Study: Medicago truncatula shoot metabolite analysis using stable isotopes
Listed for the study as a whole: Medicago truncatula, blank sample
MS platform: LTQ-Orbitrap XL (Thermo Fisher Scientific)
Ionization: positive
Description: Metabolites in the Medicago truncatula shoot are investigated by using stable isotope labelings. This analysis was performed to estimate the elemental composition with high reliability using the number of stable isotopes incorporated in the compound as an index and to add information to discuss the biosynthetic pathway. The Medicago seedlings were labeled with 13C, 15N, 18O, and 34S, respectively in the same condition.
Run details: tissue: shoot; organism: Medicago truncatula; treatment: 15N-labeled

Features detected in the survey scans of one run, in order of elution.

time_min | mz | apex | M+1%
22.56 | 245.115 | 1.4e5 | -
22.56 | 428.213 | 1.1e5 | -
22.59 | 576.324 | 2.1e5 | 27
22.59 | 227.128 | 1.2e5 | -
22.62 | 450.198 | 2.4e5 | 22
22.62 | 546.240 | 1.7e5 | -
22.62 | 373.150 | 1.5e5 | -
22.66 | 473.203 | 4.6e5 | 25
22.66 | 634.308 | 4.1e5 | 30
22.66 | 433.139 | 2.5e5 | 16
22.66 | 579.135 | 2.3e5 | 27
22.66 | 806.403 | 2.3e5 | 39
22.66 | 789.377 | 1.7e5 | 44
22.66 | 617.281 | 1.6e5 | -
22.66 | 414.165 | 1.2e5 | -
22.66 | 439.156 | 1.1e5 | -
22.69 | 231.050 | 4.0e5 | -
22.69 | 778.372 | 2.7e5 | -
22.69 | 603.229 | 2.6e5 | 23
22.69 | 714.334 | 2.1e5 | 28
22.69 | 618.150 | 1.7e5 | 29
22.69 | 761.345 | 1.4e5 | -
22.69 | 697.308 | 1.4e5 | -
22.69 | 359.171 | 1.2e5 | -
22.69 | 858.450 | 1.2e5 | 38
22.69 | 455.192 | 1.1e5 | 23
22.69 | 461.109 | 1.1e5 | -
22.69 | 400.150 | 1.1e5 | -
22.72 | 322.142 | 5.8e5 | 21
22.72 | 223.571 | 3.5e5 | 18
22.72 | 119.107 | 3.1e5 | -
22.72 | 379.100 | 2.9e5 | 15
22.72 | 750.340 | 1.3e5 | -
22.72 | 402.177 | 1.2e5 | -
22.72 | 679.370 | 1.2e5 | 39
22.72 | 371.207 | 1.2e5 | -
22.76 | 186.956 | 4.0e5 | -
22.76 | 158.962 | 2.7e5 | -
22.76 | 111.020 | 1.1e5 | -
22.76 | 208.565 | 1.1e5 | -
22.79 | 517.171 | 2.5e5 | -
22.79 | 552.208 | 2.0e5 | -
22.79 | 535.201 | 1.8e5 | -
22.79 | 305.150 | 1.7e5 | -
22.79 | 349.150 | 1.4e5 | -
22.79 | 407.124 | 1.2e5 | -
22.83 | 609.146 | 2.5e5 | 29
22.86 | 452.213 | 1.3e5 | 17
22.90 | 492.245 | 3.1e5 | 27
22.90 | 701.260 | 2.7e5 | 44
22.90 | 697.273 | 2.3e5 | -
22.90 | 700.263 | 1.5e5 | -
22.90 | 209.154 | 1.5e5 | -
22.90 | 475.218 | 1.4e5 | 20
22.90 | 497.200 | 1.2e5 | 26
22.90 | 698.267 | 1.1e5 | -
22.94 | 527.247 | 5.7e5 | 25
22.94 | 354.176 | 4.9e5 | 17
22.94 | 550.323 | 3.3e5 | -
22.94 | 272.110 | 3.3e5 | 26
22.94 | 359.132 | 2.0e5 | 16
22.94 | 709.198 | 1.7e5 | -
22.94 | 208.565 | 1.5e5 | 14
22.97 | 366.176 | 5.7e5 | 15
22.97 | 145.122 | 4.4e5 | -
22.97 | 371.132 | 2.2e5 | 18
22.97 | 214.565 | 1.6e5 | -
23.01 | 415.158 | 5.9e5 | 18
23.01 | 236.578 | 3.0e5 | -
23.01 | 127.112 | 1.7e5 | -
23.01 | 635.310 | 1.4e5 | 59
23.01 | 109.101 | 1.1e5 | -
23.05 | 521.333 | 1.2e5 | -
23.09 | 306.192 | 2.0e5 | 15
23.09 | 181.123 | 1.8e5 | -
23.09 | 349.132 | 1.6e5 | -
23.09 | 783.178 | 1.5e5 | 35
23.12 | 989.497 | 1.3e5 | 57
23.15 | 445.171 | 2.0e5 | -
23.15 | 490.229 | 1.1e5 | -
23.18 | 473.203 | 4.0e5 | 21
23.18 | 455.192 | 2.0e5 | 23
23.18 | 411.125 | 1.7e5 | -
23.18 | 561.200 | 1.3e5 | 31
23.18 | 384.172 | 1.2e5 | -
23.18 | 558.209 | 1.2e5 | -
23.18 | 530.130 | 1.1e5 | -
23.21 | 405.108 | 4.4e5 | 16
23.21 | 777.278 | 3.1e5 | 34
23.21 | 421.080 | 2.7e5 | 20
23.21 | 223.571 | 2.5e5 | 15
23.21 | 212.063 | 1.9e5 | 22
23.21 | 426.198 | 1.9e5 | -
23.21 | 384.165 | 1.8e5 | -
23.21 | 384.177 | 1.8e5 | -
23.21 | 384.203 | 1.5e5 | -
23.21 | 384.207 | 1.4e5 | -
23.21 | 384.199 | 1.3e5 | -
23.21 | 384.161 | 1.2e5 | -
23.23 | 752.288 | 6.1e5 | 71
23.23 | 313.129 | 5.5e5 | 17
23.23 | 615.214 | 5.5e5 | 25
23.23 | 771.261 | 5.3e5 | 32
23.23 | 213.040 | 4.2e5 | 7
23.23 | 405.116 | 3.4e5 | 16
23.23 | 227.128 | 3.1e5 | 15
23.23 | 935.365 | 2.9e5 | 57
23.23 | 105.018 | 2.9e5 | -
23.23 | 414.271 | 2.4e5 | 14
23.23 | 778.373 | 1.5e5 | 40
23.23 | 379.151 | 1.3e5 | -
23.23 | 153.055 | 1.3e5 | -
23.23 | 443.190 | 1.2e5 | -
23.23 | 485.224 | 1.2e5 | -
23.23 | 1121.450 | 1.1e5 | -
23.23 | 440.250 | 1.1e5 | -
23.26 | 781.312 | 4.1e5 | 32
23.26 | 367.167 | 1.5e5 | -
23.26 | 765.295 | 1.4e5 | -
23.29 | 395.192 | 5.3e5 | 17
23.29 | 759.330 | 4.5e5 | 32
23.31 | 399.142 | 3.8e5 | 36
23.31 | 609.219 | 3.5e5 | 32
23.31 | 626.246 | 3.1e5 | 30
23.31 | 797.277 | 1.7e5 | -
23.33 | 542.214 | 6.8e5 | -
23.33 | 543.211 | 4.3e5 | -
23.33 | 545.205 | 4.0e5 | 27
23.33 | 544.208 | 3.3e5 | -
23.33 | 236.579 | 3.1e5 | 19
23.33 | 605.318 | 1.9e5 | 33
23.36 | 807.327 | 5.7e5 | 37
23.36 | 412.150 | 5.4e5 | 38
23.36 | 357.155 | 4.8e5 | 20
23.36 | 127.112 | 3.5e5 | 9
23.36 | 829.309 | 2.9e5 | 34
23.36 | 823.292 | 2.9e5 | 41
23.36 | 109.101 | 2.8e5 | 8
23.36 | 431.132 | 2.5e5 | 14
23.36 | 447.096 | 2.1e5 | -
23.36 | 225.071 | 1.3e5 | 18
23.36 | 608.234 | 1.2e5 | -
23.38 | 752.354 | 1.7e5 | -
23.38 | 699.289 | 1.3e5 | -
23.41 | 360.185 | 5.7e5 | 18
23.41 | 477.190 | 5.5e5 | 26
23.43 | 469.265 | 5.9e5 | 24
23.43 | 413.202 | 3.1e5 | -
23.43 | 329.160 | 2.3e5 | 15
23.43 | 486.292 | 2.2e5 | 20
23.43 | 347.171 | 1.8e5 | 17
23.43 | 425.181 | 1.1e5 | -
23.43 | 167.107 | 1.1e5 | -
23.46 | 249.110 | 3.0e5 | 11
23.46 | 813.189 | 2.1e5 | 37
23.46 | 474.198 | 1.4e5 | -
23.52 | 430.172 | 1.6e5 | -
23.52 | 619.203 | 1.3e5 | 31
23.52 | 654.240 | 1.2e5 | -
23.55 | 182.191 | 6.2e5 | 13
23.55 | 442.229 | 3.8e5 | 19
23.55 | 467.250 | 3.8e5 | -
23.55 | 425.202 | 3.0e5 | 17
23.55 | 347.139 | 2.1e5 | 26
23.55 | 424.223 | 1.8e5 | -
23.55 | 447.184 | 1.7e5 | -
23.55 | 345.145 | 1.6e5 | -
23.55 | 346.142 | 1.3e5 | -
23.58 | 451.218 | 2.4e5 | 26
23.60 | 412.150 | 7.2e5 | 38
23.60 | 431.123 | 4.5e5 | 19
23.60 | 127.112 | 3.8e5 | -
23.60 | 236.579 | 3.4e5 | 16
23.60 | 608.234 | 3.2e5 | 52
23.60 | 109.101 | 2.9e5 | 10
23.60 | 823.292 | 2.0e5 | 45
23.60 | 437.140 | 2.0e5 | 24
23.60 | 431.132 | 2.0e5 | 17
23.60 | 804.319 | 1.9e5 | 74
23.60 | 447.096 | 1.9e5 | 18
23.60 | 468.245 | 1.7e5 | 21
23.60 | 829.309 | 1.3e5 | 28
23.60 | 830.404 | 1.2e5 | 42
23.63 | 622.272 | 3.1e5 | 29
23.63 | 662.324 | 3.1e5 | 28
23.63 | 207.138 | 1.6e5 | 12
23.63 | 410.190 | 1.6e5 | -
23.63 | 393.190 | 1.5e5 | 23
23.63 | 1014.441 | 1.2e5 | 39
23.63 | 526.220 | 1.2e5 | 56
23.63 | 410.216 | 1.1e5 | -
23.63 | 225.149 | 1.1e5 | -
23.65 | 458.224 | 3.1e5 | 21
23.65 | 555.266 | 2.7e5 | 24
23.65 | 572.292 | 2.2e5 | 27
23.65 | 441.197 | 2.1e5 | 17
23.65 | 463.180 | 1.8e5 | -
23.68 | 354.176 | 1.5e5 | 20
23.68 | 653.275 | 1.5e5 | 51
23.68 | 341.139 | 1.4e5 | 22
23.68 | 538.229 | 1.3e5 | -
23.68 | 445.171 | 1.1e5 | -
23.71 | 203.122 | 1.2e5 | -
23.75 | 431.192 | 1.3e5 | -
23.78 | 377.181 | 3.1e5 | 20
23.78 | 769.199 | 2.4e5 | 40
23.78 | 417.173 | 1.8e5 | -
23.78 | 493.135 | 1.6e5 | -
23.81 | 589.192 | 3.3e5 | 28
23.81 | 624.230 | 2.8e5 | 31
23.81 | 484.240 | 1.7e5 | -
23.81 | 475.218 | 1.3e5 | 25
23.81 | 499.239 | 1.1e5 | -
23.84 | 753.167 | 6.0e5 | 43
23.84 | 209.154 | 4.5e5 | 17
23.84 | 416.265 | 4.2e5 | 22
23.84 | 455.153 | 4.1e5 | 20
23.84 | 451.218 | 3.4e5 | 23
23.84 | 393.189 | 2.5e5 | 16
23.84 | 451.201 | 2.2e5 | -
23.84 | 468.245 | 1.9e5 | -
23.84 | 236.063 | 1.8e5 | 26
23.84 | 379.139 | 1.5e5 | 21
23.84 | 478.229 | 1.5e5 | 17
23.84 | 496.276 | 1.4e5 | -
23.84 | 191.143 | 1.1e5 | -
23.84 | 656.256 | 1.1e5 | 45
23.84 | 639.229 | 1.1e5 | -
23.84 | 430.244 | 1.1e5 | -
23.88 | 397.150 | 1.2e5 | 23
23.91 | 306.147 | 6.7e5 | 17
23.91 | 627.313 | 5.1e5 | 69
23.91 | 1253.619 | 2.5e5 | 65
23.91 | 352.202 | 1.4e5 | 21
23.91 | 572.292 | 1.3e5 | -
23.91 | 327.132 | 1.2e5 | -
23.91 | 329.126 | 1.1e5 | -
23.91 | 555.266 | 1.1e5 | -
23.91 | 294.192 | 1.1e5 | -
23.95 | 521.333 | 2.3e5 | 34
23.95 | 609.219 | 1.8e5 | 27
23.95 | 483.281 | 1.3e5 | -
23.95 | 626.245 | 1.1e5 | 32
23.98 | 412.223 | 5.8e5 | 25
23.98 | 698.284 | 5.7e5 | -
23.98 | 696.289 | 4.5e5 | 16
23.98 | 366.168 | 4.0e5 | -
23.98 | 365.171 | 3.4e5 | -
23.98 | 411.226 | 2.8e5 | -
23.98 | 559.184 | 2.3e5 | 24
23.98 | 410.229 | 2.0e5 | -
23.98 | 426.234 | 1.5e5 | -
23.98 | 321.145 | 1.5e5 | -
23.98 | 391.197 | 1.3e5 | 18
23.98 | 389.147 | 1.3e5 | -
23.98 | 634.329 | 1.2e5 | -
24.01 | 441.197 | 2.1e5 | -
24.01 | 409.207 | 2.1e5 | 23
24.05 | 249.061 | 6.9e5 | 9
24.05 | 229.073 | 3.6e5 | 20
24.05 | 517.317 | 3.1e5 | 28
24.05 | 231.050 | 3.0e5 | -
24.05 | 464.250 | 2.7e5 | 22
24.05 | 679.370 | 2.4e5 | 35
24.05 | 961.226 | 2.3e5 | 48
24.05 | 696.396 | 2.1e5 | 40
24.05 | 720.308 | 1.7e5 | 43
24.05 | 354.176 | 1.7e5 | 13
24.05 | 703.282 | 1.5e5 | -
24.05 | 135.117 | 1.5e5 | -
24.05 | 127.039 | 1.2e5 | -
24.05 | 383.171 | 1.1e5 | -
24.05 | 105.018 | 1.1e5 | -
24.05 | 464.177 | 1.1e5 | -
24.08 | 537.161 | 7.1e5 | 25
24.08 | 455.153 | 4.4e5 | -
24.08 | 559.143 | 2.8e5 | -
24.08 | 731.271 | 1.7e5 | 36
24.08 | 313.107 | 1.6e5 | -
24.08 | 431.156 | 1.5e5 | 27
24.08 | 727.283 | 1.3e5 | 59
24.08 | 478.229 | 1.3e5 | -
24.08 | 393.116 | 1.2e5 | -
24.08 | 288.058 | 1.2e5 | -
24.08 | 931.216 | 1.1e5 | 48
24.12 | 388.161 | 3.5e5 | -
24.12 | 501.140 | 2.1e5 | 27
24.12 | 320.134 | 1.6e5 | -
24.12 | 545.205 | 1.5e5 | 23
24.15 | 291.103 | 1.7e5 | -
24.15 | 1137.571 | 1.6e5 | 52
24.15 | 323.207 | 1.4e5 | -
24.15 | 311.068 | 1.1e5 | -
24.18 | 185.539 | 6.3e5 | 19
24.18 | 308.124 | 6.2e5 | 14
24.18 | 336.156 | 4.8e5 | 16
24.18 | 581.189 | 4.2e5 | 21
24.18 | 273.087 | 3.8e5 | 15
24.18 | 404.156 | 3.6e5 | 20
24.18 | 310.071 | 2.6e5 | 46
24.18 | 456.245 | 2.4e5 | -
24.18 | 603.171 | 2.0e5 | -
24.18 | 314.077 | 1.8e5 | 16
24.18 | 245.092 | 1.5e5 | -
24.18 | 582.185 | 1.5e5 | -
24.18 | 598.215 | 1.4e5 | -
24.18 | 309.122 | 1.4e5 | -
24.18 | 194.545 | 1.3e5 | -
24.18 | 375.050 | 1.3e5 | -
24.18 | 186.038 | 1.3e5 | -
24.18 | 186.536 | 1.2e5 | -
24.18 | 193.526 | 1.1e5 | -
24.18 | 174.031 | 1.1e5 | -
24.18 | 409.111 | 1.1e5 | -
24.21 | 428.213 | 3.9e5 | 20
24.21 | 507.080 | 2.6e5 | 54
24.21 | 108.356 | 1.7e5 | -
24.21 | 763.293 | 1.2e5 | -
24.24 | 473.202 | 5.0e5 | 24
24.24 | 207.138 | 4.2e5 | -
24.24 | 371.207 | 4.1e5 | 20
24.24 | 495.184 | 2.5e5 | 25
24.24 | 209.154 | 2.5e5 | 13
24.24 | 225.149 | 2.2e5 | -
24.24 | 518.260 | 1.2e5 | -
24.24 | 105.022 | 1.2e5 | -
24.24 | 276.592 | 1.1e5 | -
24.28 | 492.074 | 2.2e5 | 47
24.32 | 961.226 | 4.6e5 | 48
24.32 | 931.215 | 2.4e5 | 51
24.32 | 712.289 | 1.2e5 | 82
24.35 | 175.148 | 5.2e5 | -
24.35 | 608.292 | 2.4e5 | 32
24.35 | 410.203 | 1.7e5 | 20
24.35 | 398.203 | 1.5e5 | -
24.35 | 363.165 | 1.4e5 | -
24.39 | 458.239 | 6.7e5 | 23
24.39 | 492.245 | 3.5e5 | 22
24.39 | 373.223 | 3.2e5 | 24
24.39 | 319.103 | 2.4e5 | -
24.39 | 505.135 | 1.4e5 | -
24.39 | 446.203 | 1.2e5 | -
24.43 | 753.167 | 1.5e5 | -
24.46 | 533.130 | 2.4e5 | 26
24.50 | 377.181 | 5.4e5 | 17
24.50 | 412.218 | 3.5e5 | 20
24.50 | 359.171 | 2.0e5 | 18
24.50 | 563.140 | 1.9e5 | -
24.53 | 395.192 | 6.9e5 | 17
24.53 | 193.159 | 6.3e5 | 14
24.53 | 504.281 | 4.4e5 | 27
24.53 | 417.174 | 2.6e5 | 18
24.53 | 346.045 | 2.1e5 | -
24.53 | 497.170 | 1.4e5 | -
24.53 | 934.466 | 1.2e5 | -
24.56 | 393.116 | 4.2e5 | 21
24.56 | 205.044 | 2.8e5 | -
24.56 | 1135.555 | 2.3e5 | 53
24.56 | 973.466 | 1.8e5 | 50
24.56 | 681.386 | 1.6e5 | 34
24.56 | 519.333 | 1.5e5 | -
24.56 | 542.214 | 1.4e5 | -
24.56 | 1121.539 | 1.4e5 | 71
24.56 | 416.192 | 1.4e5 | -
24.56 | 1105.508 | 1.3e5 | 57
24.59 | 377.135 | 3.5e5 | -
24.59 | 1253.582 | 3.2e5 | 63
24.59 | 337.155 | 2.9e5 | 22
24.59 | 646.268 | 2.2e5 | 66
24.59 | 1270.608 | 2.1e5 | 67
24.59 | 378.132 | 2.0e5 | -
24.59 | 379.129 | 1.8e5 | -
24.59 | 336.158 | 1.1e5 | -
24.62 | 783.178 | 5.3e5 | 46
24.62 | 799.173 | 4.9e5 | 38
24.62 | 748.325 | 3.0e5 | 33
24.62 | 715.263 | 2.1e5 | 49
24.62 | 535.145 | 1.1e5 | -
24.66 | 253.144 | 7.2e5 | 16
24.66 | 334.223 | 4.0e5 | 16
24.66 | 271.154 | 3.8e5 | -
24.66 | 724.340 | 2.6e5 | 40
24.66 | 712.273 | 2.0e5 | 49
24.66 | 184.573 | 1.6e5 | -
24.66 | 453.234 | 1.2e5 | -
24.69 | 436.218 | 6.3e5 | 20
24.69 | 1108.555 | 5.3e5 | 63
24.69 | 1091.529 | 4.0e5 | 57
24.69 | 565.242 | 2.0e5 | 61
24.69 | 505.135 | 1.4e5 | -
24.69 | 352.233 | 1.4e5 | -
24.69 | 441.174 | 1.4e5 | -
24.69 | 457.156 | 1.2e5 | -
24.73 | 785.194 | 1.4e5 | -
24.77 | 1138.566 | 2.1e5 | -
24.77 | 452.213 | 1.8e5 | 19
24.77 | 1415.635 | 1.8e5 | 70
24.77 | 417.176 | 1.7e5 | -
24.77 | 481.265 | 1.6e5 | 25
24.77 | 665.283 | 1.6e5 | -
